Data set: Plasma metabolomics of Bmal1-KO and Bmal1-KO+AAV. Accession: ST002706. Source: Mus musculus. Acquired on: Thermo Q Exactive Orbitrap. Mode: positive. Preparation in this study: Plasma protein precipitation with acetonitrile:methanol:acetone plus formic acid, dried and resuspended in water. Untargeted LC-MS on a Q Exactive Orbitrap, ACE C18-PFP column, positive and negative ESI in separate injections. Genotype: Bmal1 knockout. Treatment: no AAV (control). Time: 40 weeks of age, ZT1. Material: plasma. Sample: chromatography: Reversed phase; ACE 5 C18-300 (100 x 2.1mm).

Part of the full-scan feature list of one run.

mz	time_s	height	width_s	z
176.102	75	9.8e6	3	1
148.096	76	1.3e7	2	1
140.031	76	1.8e6	3	1
135.003	76	9.8e5	6	-
119.018	76	3.1e6	5	-
118.050	76	1.8e6	3	1
155.028	76	1.7e6	4	2
113.021	76	1.3e6	2	1
128.023	77	2.2e6	5	-
205.028	77	2.1e6	4	1
233.981	78	1.0e6	4	-
185.984	78	1.2e6	3	1
190.963	79	2.7e6	4	-
130.086	79	4.6e7	4	1
133.060	79	1.0e7	3	1
115.050	79	6.8e6	3	1
155.042	79	4.4e6	3	1
90.055	79	1.2e6	3	1
84.081	79	9.8e5	17	1
280.138	80	2.4e7	3	1
302.120	80	1.6e6	2	1
262.128	80	6.1e6	3	1
124.039	82	2.7e6	3	1
141.065	82	7.5e6	3	1
189.123	83	2.9e6	3	1
146.117	84	1.2e7	3	1
115.050	85	4.4e6	3	-
133.059	85	1.0e6	4	-
265.111	86	2.5e6	3	1
259.092	86	1.1e6	3	1
113.035	89	5.6e6	3	1
150.058	90	1.9e8	3	1
133.032	90	3.5e7	3	1
104.053	90	1.3e7	3	1
172.040	90	4.0e6	3	1
102.055	90	1.3e6	3	1
269.073	90	1.8e6	2	1
199.068	91	1.4e6	3	1
177.086	91	3.0e6	4	1
245.076	94	3.7e6	3	1
